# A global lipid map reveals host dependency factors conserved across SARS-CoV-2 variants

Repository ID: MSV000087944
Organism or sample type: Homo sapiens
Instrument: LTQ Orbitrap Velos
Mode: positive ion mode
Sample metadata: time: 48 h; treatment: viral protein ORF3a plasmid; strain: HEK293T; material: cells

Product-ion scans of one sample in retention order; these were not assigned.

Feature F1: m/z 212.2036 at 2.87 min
195.2401: 999
180.1285: 184
178.2065: 399
170.1035: 58
152.1719: 348
142.1716: 302
137.9404: 571
126.0124: 160
86.0558: 393

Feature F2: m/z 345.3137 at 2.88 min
345.3132: 532
284.2603: 999
262.9834: 120
104.9929: 94

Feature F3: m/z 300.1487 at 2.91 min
283.1084: 999
282.2403: 877
272.1492: 74
255.0254: 36
243.1664: 75
242.2640: 135
240.1740: 280
239.1772: 127
223.1175: 38
221.1936: 104
215.0033: 45
210.0771: 45
200.0588: 41
198.1352: 152
175.0882: 48
170.0692: 64

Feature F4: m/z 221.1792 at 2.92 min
180.6561: 829
132.2501: 861
126.5460: 856
118.4701: 785
115.3236: 818
95.2715: 999

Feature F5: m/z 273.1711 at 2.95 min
246.0507: 247
241.0091: 271
231.2875: 152
229.1780: 206
227.2651: 52
220.8466: 221
215.1102: 370
214.1506: 410
213.1254: 247
211.1524: 828
203.1180: 395
201.1835: 111
199.1725: 623
175.1842: 184
169.1088: 999
128.1362: 162
110.0053: 329
101.0473: 636
85.0343: 88
84.0939: 284

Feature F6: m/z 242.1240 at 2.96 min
225.1648: 999
223.2345: 47
207.2248: 63
206.1213: 51
200.0764: 111
196.0255: 60
154.0899: 136
142.0883: 340
113.1149: 142

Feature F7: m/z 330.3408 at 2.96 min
330.3387: 999
301.2158: 11
277.1873: 10
228.1098: 11
153.8262: 11
119.9354: 11
119.8473: 10
104.9933: 24
97.0007: 12
93.0297: 10

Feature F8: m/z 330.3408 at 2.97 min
313.2032: 449
298.0419: 147
294.2000: 226
288.2891: 184
274.2104: 128
272.0350: 222
269.2678: 999
268.2738: 322
257.0628: 149
255.0125: 170
253.0991: 302
252.0070: 132
248.9402: 559
231.1690: 118
220.1632: 204
209.2195: 119
198.0142: 206
183.2267: 207
182.1324: 155
175.0688: 121
123.1479: 272
100.1122: 159

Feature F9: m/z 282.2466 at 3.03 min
265.3023: 690
254.2479: 103
240.9796: 357
234.1602: 543
225.1483: 999
224.2763: 183
223.1305: 816
218.0771: 471
212.1133: 672
198.1658: 267
194.1116: 751
191.1434: 386
190.1726: 153
182.1320: 96
180.1579: 152
178.0742: 97
165.1904: 444
131.9886: 159
111.1347: 144

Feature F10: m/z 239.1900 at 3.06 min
221.2091: 591
211.0832: 52
207.1504: 51
196.1078: 40
195.0280: 100
193.1146: 76
181.1637: 162
177.1554: 377
175.1734: 44
133.0781: 999
124.0762: 45
121.1183: 38
106.9891: 78
99.0453: 65
89.1201: 130
81.0241: 135

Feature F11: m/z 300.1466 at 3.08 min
283.8040: 105
283.1417: 999
282.2142: 458
269.0788: 44
265.2869: 35
258.2516: 63
257.1497: 32
255.3021: 74
254.2078: 648
241.1921: 59
224.9345: 95
217.1819: 127
212.1124: 35
201.2578: 81
198.1802: 48
157.0742: 41
117.1369: 93
111.0861: 31
90.1209: 60
81.0935: 68

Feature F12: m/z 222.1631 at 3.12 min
222.1622: 999
203.0889: 8
166.9092: 7
152.0719: 7
148.1195: 7
142.9994: 9
134.8896: 7
92.9137: 9

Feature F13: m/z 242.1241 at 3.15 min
234.1718: 260
225.1638: 999
224.2703: 504
212.2706: 195
206.1167: 52
200.1080: 368
197.1174: 93
182.0600: 86
180.0884: 234
158.0993: 157
154.1938: 57
142.1568: 183
127.0795: 121
125.1285: 191

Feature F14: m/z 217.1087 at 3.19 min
199.1460: 999
173.1299: 641
158.0375: 130
157.1806: 87
155.1751: 869
142.1763: 191
129.1324: 48
111.1272: 45

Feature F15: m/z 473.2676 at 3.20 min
456.4422: 999
455.4389: 663
413.4069: 228
412.7318: 184
396.3449: 115
391.8839: 284
385.2546: 152
383.3454: 504
357.1502: 190
340.9399: 208
333.2740: 167
288.2427: 243
267.2238: 214
265.2638: 98
257.1901: 237
249.2370: 209
236.0878: 244
207.1484: 160
194.0745: 107
185.1127: 153
177.0461: 158
133.1158: 124

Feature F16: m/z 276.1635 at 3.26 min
258.2510: 213
234.2911: 56
233.1684: 63
221.2023: 36
218.1435: 999
216.1082: 81
174.1633: 54
173.2159: 129
171.1511: 63
134.0311: 68

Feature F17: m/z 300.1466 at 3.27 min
291.1560: 233
283.2605: 623
269.3372: 82
264.2314: 136
254.7903: 80
254.1708: 999
241.9412: 32
240.1870: 59
197.1757: 90
190.1893: 143
179.0470: 160
170.0915: 53
164.8251: 65
135.1615: 68
129.0804: 51
111.0040: 74
110.0689: 75
89.0818: 150

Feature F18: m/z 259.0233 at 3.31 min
232.0117: 817
198.1878: 46
174.9536: 999
133.1456: 32

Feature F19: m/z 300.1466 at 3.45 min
281.2082: 777
271.3032: 379
265.2138: 379
259.9981: 125
257.8939: 735
257.1802: 69
254.2474: 999
244.2038: 610
237.1388: 924
229.1786: 63
227.1440: 265
197.1621: 415
188.1076: 225
151.1325: 284
108.9860: 160
102.0736: 357
81.0939: 843

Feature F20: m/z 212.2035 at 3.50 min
195.2213: 999
194.1049: 98
182.1998: 151
179.2119: 623
176.1610: 37
166.1982: 57
152.1836: 979
141.1122: 78

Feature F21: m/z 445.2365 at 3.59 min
436.8686: 263
429.0012: 999
428.1429: 264
427.2019: 214
415.4389: 87
403.0865: 39
389.1781: 64
386.6831: 52
385.1484: 169
384.2462: 47
362.8829: 286
341.0110: 245
327.0543: 131
325.0927: 86
320.3597: 67
303.0461: 190
295.1620: 55
273.7282: 57
240.9461: 154
237.0073: 55
227.1971: 71
197.1897: 44

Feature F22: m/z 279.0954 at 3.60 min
261.2833: 487
251.1518: 104
243.2594: 159
222.1372: 58
221.0001: 200
206.1119: 103
205.1873: 628
195.1620: 999
193.2297: 110
177.2148: 407
173.1279: 437
167.1623: 62
153.1906: 49
149.1162: 147
133.1579: 344
89.0306: 477
87.1049: 50

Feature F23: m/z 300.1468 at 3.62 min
283.2350: 919
282.3025: 679
281.2512: 127
273.2010: 66
268.3209: 999
254.3139: 330
242.2835: 140
240.1933: 270
239.2084: 105
238.1827: 155
225.2509: 249
210.8441: 154
201.2563: 39
198.0885: 37
194.0635: 36

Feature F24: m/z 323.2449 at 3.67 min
305.2060: 72
279.2119: 96
239.1408: 999
221.1228: 123
217.1576: 457
177.1030: 178
173.1265: 543
151.1541: 73
133.0457: 744
129.1021: 190
89.0569: 448

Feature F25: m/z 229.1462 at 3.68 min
212.1795: 75
211.1102: 999
193.1282: 193
169.2041: 95
161.1887: 126
156.9099: 168
155.0774: 41
146.8296: 37
141.1858: 162
130.1358: 94
129.1429: 139
127.0283: 125
85.0791: 60

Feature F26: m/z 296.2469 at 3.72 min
279.2496: 999
278.3268: 487
277.2611: 70
266.2482: 68
261.2750: 115
237.1909: 76
236.1958: 100
225.8822: 30
221.9916: 253
210.2076: 58
179.1439: 44
167.0507: 44
111.0879: 49

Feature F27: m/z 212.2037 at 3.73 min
184.1411: 309
180.0979: 428
178.1848: 82
166.2142: 316
152.0954: 999
144.1583: 147
141.0676: 354
136.1097: 266
126.0414: 71
87.9442: 36

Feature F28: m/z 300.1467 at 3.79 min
283.3082: 999
282.3541: 268
265.2699: 42
258.2981: 39
247.2701: 34
241.1870: 64
230.1118: 38
229.1780: 64
226.2839: 155
214.0297: 74
190.1913: 57
171.1894: 53
142.1799: 162
117.1500: 92
84.0887: 54

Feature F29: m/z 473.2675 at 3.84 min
456.5340: 353
455.3161: 868
443.5330: 231
441.7330: 234
437.2594: 282
420.4584: 267
417.3138: 235
415.3430: 846
414.0096: 232
413.0566: 459
410.0253: 140
391.0664: 999
375.2823: 218
371.3339: 135
357.2852: 403
301.1889: 106
287.0578: 165
267.1842: 112
255.0755: 148
225.1435: 205
189.1572: 187
133.1028: 234

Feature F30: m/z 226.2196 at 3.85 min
194.1566: 385
167.1411: 999
166.0996: 346
165.1146: 54
154.1870: 153
152.1888: 41
100.0793: 266
82.9662: 64

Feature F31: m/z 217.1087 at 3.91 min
199.1051: 728
159.0861: 58
157.9996: 88
157.0217: 35
155.1395: 999
141.9611: 82
129.1644: 38
111.1468: 174
69.0874: 54

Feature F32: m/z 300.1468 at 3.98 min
300.1464: 999
277.9666: 8
268.2646: 19
266.1964: 7
263.9789: 8
171.1228: 9
115.8660: 9
106.8774: 9

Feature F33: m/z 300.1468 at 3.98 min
283.2831: 973
282.2465: 999
281.2463: 41
273.7234: 410
268.3054: 883
256.9683: 115
255.2789: 50
254.2608: 388
242.1786: 119
238.2583: 264
236.1587: 327
226.2688: 109
225.2767: 57
211.2313: 56
208.1805: 81
200.0890: 36
196.0836: 130
168.0952: 104
154.1595: 44
132.0328: 200
130.1717: 40
73.0788: 52

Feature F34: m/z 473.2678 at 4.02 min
456.3640: 342
455.4355: 394
437.3001: 218
417.1952: 296
415.8732: 186
415.1029: 999
405.4607: 141
391.2576: 578
389.8541: 105
388.9722: 273
385.2719: 184
379.1548: 91
372.3507: 146
371.3431: 220
357.2453: 263
355.1363: 293
339.6675: 118
325.1902: 100
320.9717: 136
316.1722: 129
285.3331: 104
258.1526: 264

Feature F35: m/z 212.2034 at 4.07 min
180.1196: 278
179.1850: 404
170.0691: 776
153.1831: 733
152.1115: 999
143.1050: 243
141.0919: 67
140.1453: 283
136.0722: 978
126.0358: 65

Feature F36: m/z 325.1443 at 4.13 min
317.2840: 259
307.3490: 999
293.1718: 125
290.2175: 160
289.2186: 222
280.2803: 200
279.2444: 229
269.3302: 166
237.0950: 68
227.2041: 67
221.0044: 171
191.1524: 46
179.1209: 81
167.1806: 55
142.9820: 916
129.0028: 124
124.0249: 67
122.9551: 80
113.0914: 140
100.1318: 33

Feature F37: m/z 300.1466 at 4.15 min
300.1464: 999
239.2209: 7
234.7461: 8
151.8553: 9
120.0631: 7
99.9974: 7

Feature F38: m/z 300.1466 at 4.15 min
282.2838: 999
281.3238: 550
269.3351: 450
268.3062: 688
265.1802: 154
257.8633: 124
246.2816: 272
244.2119: 32
241.1347: 214
238.2467: 748
237.2328: 180
229.1989: 157
226.2627: 332
207.2161: 321
139.0669: 51
125.1561: 126
123.1295: 50
101.0068: 34

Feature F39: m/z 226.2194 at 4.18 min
209.2248: 346
208.2361: 999
194.2331: 772
191.1983: 110
185.1324: 78
152.1716: 390
141.0971: 189
137.1389: 74
136.1186: 562
108.0321: 31

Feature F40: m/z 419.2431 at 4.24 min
402.2419: 156
401.3197: 999
397.6597: 95
387.3277: 161
383.2806: 292
378.2737: 95
373.3998: 257
369.3159: 98
361.3411: 131
359.2669: 166
348.8601: 89
336.8619: 266
335.2567: 80
317.2282: 260
303.0811: 114
297.1748: 89
292.8672: 438
275.1130: 298
265.3337: 310
167.0074: 93
148.9945: 420
118.9604: 173

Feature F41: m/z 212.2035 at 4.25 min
195.2048: 876
166.1783: 606
164.1560: 103
152.0461: 999
130.1700: 280
127.1415: 407
124.0182: 161
123.1479: 221
106.0629: 184
59.0615: 63

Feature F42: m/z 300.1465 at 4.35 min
300.1465: 999
268.2667: 19
236.8806: 11
206.0358: 9
203.9643: 10
160.8674: 8
152.9643: 9
138.9635: 12
125.8903: 9

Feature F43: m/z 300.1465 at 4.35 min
283.2646: 490
282.2525: 999
281.3494: 71
272.3265: 180
269.2839: 125
268.2881: 601
253.3020: 101
242.1798: 180
239.2733: 263
226.2670: 110
225.1796: 34
197.1025: 84
164.0974: 116

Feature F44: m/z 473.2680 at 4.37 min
464.8306: 353
456.2385: 999
455.1770: 312
437.3501: 307
429.1402: 270
425.3036: 312
415.0752: 260
414.1863: 579
412.9658: 415
391.1405: 502
389.2740: 209
388.1639: 72
385.3712: 215
355.9640: 171
333.2710: 40
329.9096: 84
315.2091: 142
309.2173: 446
296.3451: 75
249.2411: 155
155.1961: 58
123.0585: 149

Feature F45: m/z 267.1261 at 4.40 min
250.3037: 368
239.1100: 471
235.2817: 85
234.1937: 139
213.1648: 72
211.1063: 233
195.2328: 276
193.1447: 308
189.2344: 112
180.1701: 318
163.1761: 283
155.0996: 254
148.8587: 229
141.1010: 803
123.0662: 999
121.1227: 429
110.9546: 36
83.0933: 879

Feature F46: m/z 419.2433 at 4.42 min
410.9260: 160
402.2032: 590
401.3994: 999
400.4662: 164
378.2159: 164
362.2881: 136
359.4029: 175
351.3883: 289
345.1539: 198
337.0758: 267
333.3818: 100
331.3549: 84
316.2046: 138
293.2801: 327
290.1175: 92
287.1135: 81
275.2178: 970
271.2493: 172
265.2806: 228
149.1967: 288
126.9725: 502
85.1102: 477

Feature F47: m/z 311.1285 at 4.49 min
293.2672: 999
269.1097: 135
268.2832: 207
255.2177: 131
253.1354: 97
251.1332: 335
250.2684: 77
237.2836: 216
229.0882: 67
197.1344: 200
193.1755: 67
179.1834: 114
177.1334: 95
175.1562: 114
169.0989: 237
149.1257: 124
142.9741: 208
137.0875: 56
112.0775: 101
107.0069: 58
95.0731: 135
88.1175: 95

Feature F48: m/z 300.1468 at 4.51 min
300.1467: 999
282.2812: 14
282.2480: 10
270.7184: 9
268.2662: 15
239.2513: 24
239.2237: 8
188.9704: 10
118.8946: 9
111.9570: 8
92.1058: 8

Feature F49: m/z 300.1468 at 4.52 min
283.2065: 579
282.1544: 999
272.1689: 125
271.3003: 60
268.2853: 291
254.2171: 43
253.1255: 30
245.2188: 30
238.2716: 267
207.2389: 110
166.0941: 55
158.0784: 83
90.0979: 36

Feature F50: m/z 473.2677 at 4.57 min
456.3452: 592
455.4200: 563
454.1720: 159
450.2862: 663
447.3309: 221
446.1756: 98
437.4100: 314
415.4372: 154
397.4843: 201
391.0681: 999
388.9944: 64
384.1730: 121
359.3503: 256
357.1440: 211
355.2433: 156
353.2776: 724
330.9396: 243
319.2622: 114
297.2334: 107
255.0817: 529
240.9609: 453
217.0949: 120

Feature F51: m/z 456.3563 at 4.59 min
441.5246: 51
371.1639: 52
327.2066: 97
320.8935: 48
308.3469: 49
283.1750: 51
245.2147: 86
224.9560: 54
221.1407: 99
201.1872: 149
196.8288: 52
186.9159: 48
177.1129: 258
169.0140: 57
158.8431: 47
157.1609: 80
138.9466: 47
133.0870: 999
121.8477: 42
117.0926: 81
113.1340: 106

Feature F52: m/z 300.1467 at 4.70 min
300.1463: 999
282.2440: 11
262.9632: 8
239.2498: 21
225.0170: 9
186.0293: 8
108.9151: 8

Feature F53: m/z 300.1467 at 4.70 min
283.1547: 433
282.2756: 999
273.1882: 44
269.3241: 119
268.2783: 538
264.2354: 38
258.2558: 175
256.1745: 226
244.2499: 63
241.9845: 84
205.1092: 41
186.1745: 87
154.1858: 98
127.1337: 79
116.1553: 235
111.1197: 75
95.0470: 59

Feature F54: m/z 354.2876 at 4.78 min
337.3113: 136
336.3885: 50
175.0870: 409
103.0601: 999

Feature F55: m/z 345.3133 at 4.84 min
327.2766: 999
284.2602: 215
119.0525: 392
102.1368: 94

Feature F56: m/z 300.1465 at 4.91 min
300.1466: 999
295.3513: 9
276.1257: 8
268.2652: 14
224.9795: 8
221.8521: 7
213.0735: 8
159.9279: 9
127.9481: 8
116.9604: 8
102.9723: 7
100.8749: 7
90.0559: 14

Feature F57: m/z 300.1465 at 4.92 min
283.2435: 274
282.2834: 999
281.2766: 140
269.1387: 30
256.2853: 53
243.2054: 34
240.0039: 42
239.2901: 187
238.2205: 236
224.9955: 43
215.0811: 50
212.2626: 36
203.1443: 34
194.1197: 34
189.2359: 34
140.1393: 70
135.0666: 37
116.1517: 44
99.0801: 47
90.0542: 347
83.0526: 106

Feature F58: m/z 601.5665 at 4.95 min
584.4690: 135
583.3378: 257
557.1903: 80
547.3035: 56
543.2704: 207
541.1853: 50
533.4834: 49
519.2770: 99
517.1369: 72
516.0975: 117
444.9790: 166
443.1344: 93
437.0912: 87
421.1663: 52
409.2501: 99
384.1024: 76
339.1242: 69
320.3617: 56
301.2845: 999
293.3641: 106
240.2107: 59
209.2251: 50

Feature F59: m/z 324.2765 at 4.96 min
307.2947: 999
306.1861: 54
142.9776: 105

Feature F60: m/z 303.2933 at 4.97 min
285.2518: 999
275.1279: 115
267.2094: 234
247.2757: 272
245.2910: 105
243.1341: 690
231.0959: 212
221.0817: 917
161.0520: 125
144.9451: 132

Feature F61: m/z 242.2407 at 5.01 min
242.2400: 999
207.1398: 10

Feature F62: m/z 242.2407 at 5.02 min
225.1399: 999
224.1336: 484
214.2415: 200
213.2618: 69
207.1227: 139
206.1660: 48
184.0830: 98
163.1842: 71
142.1212: 252
109.1427: 190
80.9310: 146

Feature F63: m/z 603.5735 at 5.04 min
587.5148: 450
586.3831: 999
585.1813: 327
569.4409: 257
560.2292: 262
559.2957: 507
558.2468: 399
547.6654: 405
546.1528: 381
543.1978: 748
541.8051: 387
535.3544: 262
522.2040: 280
521.2518: 407
519.1876: 318
511.0916: 272
493.4820: 360
467.2738: 245
461.8195: 297
402.8427: 383
341.4201: 282
247.2816: 507
